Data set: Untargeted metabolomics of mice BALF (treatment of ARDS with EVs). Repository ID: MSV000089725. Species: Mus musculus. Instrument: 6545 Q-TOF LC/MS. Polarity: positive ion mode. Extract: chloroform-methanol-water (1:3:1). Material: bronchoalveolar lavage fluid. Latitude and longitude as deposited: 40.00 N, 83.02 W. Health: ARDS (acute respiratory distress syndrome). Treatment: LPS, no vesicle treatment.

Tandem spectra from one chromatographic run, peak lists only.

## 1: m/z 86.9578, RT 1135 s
mz <- c(56.9407, 58.9536, 59.0079, 68.9823, 70.9418, 72.9964, 86.9608)
intensity <- c(7, 10, 6, 100, 11, 11, 60)

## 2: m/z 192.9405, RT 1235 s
mz <- c(56.9629, 79.9834, 84.9593, 116.9612, 118.9387, 121.0075, 126.9612, 128.9452, 128.9651, 138.9998, 142.9457, 146.9766, 156.9695, 174.8950)
intensity <- c(10, 6, 100, 5, 14, 9, 8, 5, 6, 8, 6, 8, 10, 13)

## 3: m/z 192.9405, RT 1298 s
mz <- c(128.9549, 146.9375, 156.9546, 160.9847, 164.9694, 164.9947, 174.9716, 174.9969, 192.9420)
intensity <- c(10, 20, 14, 4, 15, 2, 9, 30, 100)

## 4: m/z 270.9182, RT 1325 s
mz <- c(84.9594, 123.0518, 180.9254, 196.9192, 197.0096, 204.9045, 206.8997, 219.8937, 224.9167, 233.8855, 234.9337, 238.8986, 252.9059, 253.9111)
intensity <- c(11, 16, 16, 14, 28, 20, 28, 29, 40, 15, 26, 26, 100, 12)

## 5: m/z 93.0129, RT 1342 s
mz <- c(60.9866, 62.9878, 74.9303, 75.0036, 93.0131)
intensity <- c(79, 8, 30, 100, 8)

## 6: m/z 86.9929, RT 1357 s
mz <- c(68.9827, 86.9926)
intensity <- c(70, 100)

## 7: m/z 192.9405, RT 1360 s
mz <- c(128.9650, 146.9333, 146.9707, 160.9829, 174.9304, 174.9459, 174.9906, 175.9967, 176.9365, 192.9396)
intensity <- c(3, 3, 10, 11, 14, 7, 11, 1, 19, 100)

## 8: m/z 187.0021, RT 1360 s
mz <- c(58.8878, 136.9266, 155.0035, 156.9589, 158.9104, 168.9465, 168.9938, 169.1364, 170.0771, 177.9156, 187.0024)
intensity <- c(7, 1, 3, 4, 6, 31, 29, 5, 2, 11, 100)

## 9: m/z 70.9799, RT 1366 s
mz <- c(53.0382, 70.9806)
intensity <- c(69, 100)

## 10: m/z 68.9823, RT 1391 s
mz <- c(59.9675)
intensity <- c(100)

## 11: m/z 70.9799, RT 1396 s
mz <- c(53.0362, 53.0548, 61.4662, 70.9813)
intensity <- c(17, 6, 24, 100)

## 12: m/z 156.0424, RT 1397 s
mz <- c(56.0044, 80.9913, 89.9707, 96.9965, 107.9964, 110.0099, 112.0542, 119.9511, 120.9475, 124.9498, 128.9609, 134.0918, 138.9616, 146.9016)
intensity <- c(18, 20, 59, 52, 43, 36, 37, 27, 18, 35, 34, 41, 25, 100)

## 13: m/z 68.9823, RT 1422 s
mz <- c(59.4661, 59.6533)
intensity <- c(100, 15)

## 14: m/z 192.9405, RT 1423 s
mz <- c(129.0214, 132.9028, 146.9770, 147.9745, 156.9689, 160.9572, 166.1885, 167.9275, 173.0202, 173.9334, 174.9269, 174.9456, 174.9641, 192.9419)
intensity <- c(10, 11, 6, 3, 2, 14, 2, 6, 11, 4, 7, 7, 16, 100)

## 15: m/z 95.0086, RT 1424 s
mz <- c(58.9594, 71.0484, 76.9266, 76.9629, 76.9972, 79.9847, 84.9578, 92.9928, 95.0091)
intensity <- c(6, 6, 1, 8, 21, 2, 5, 21, 100)

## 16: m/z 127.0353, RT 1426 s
mz <- c(62.9823, 69.0677, 76.9981, 94.0175, 95.0076, 97.0274, 98.9353, 99.0438, 108.9118, 108.9856, 109.0238, 117.9447, 127.0359)
intensity <- c(7, 4, 4, 6, 17, 1, 9, 2, 1, 3, 20, 7, 100)

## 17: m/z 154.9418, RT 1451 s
mz <- c(108.9517, 108.9896, 122.9311, 123.0033, 124.9643, 131.9431, 136.9315, 136.9771, 137.0229, 145.9524, 154.9416)
intensity <- c(11, 7, 19, 79, 8, 4, 100, 10, 8, 6, 23)

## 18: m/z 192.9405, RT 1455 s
mz <- c(84.9606, 146.9400, 146.9759, 160.9513, 161.0015, 164.9149, 174.9445, 174.9726, 174.9894, 175.0236, 175.0942, 192.9415)
intensity <- c(13, 5, 3, 5, 2, 6, 6, 11, 8, 1, 5, 100)

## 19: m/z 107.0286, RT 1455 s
mz <- c(70.9771, 75.0029, 77.0173, 88.9535, 88.9786, 89.0158, 97.9585, 107.0288)
intensity <- c(3, 4, 10, 44, 11, 3, 18, 100)

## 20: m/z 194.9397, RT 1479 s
mz <- c(51.0204, 84.9599, 84.9905, 130.9638, 138.9617, 140.9440, 148.9730, 165.8198, 175.9328, 176.9746, 177.0019, 177.0899, 185.9558)
intensity <- c(8, 100, 7, 41, 44, 8, 6, 5, 51, 94, 36, 10, 12)

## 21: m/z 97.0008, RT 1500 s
mz <- c(58.9610, 60.9510, 60.9860, 68.9823, 78.9851)
intensity <- c(10, 8, 11, 100, 53)
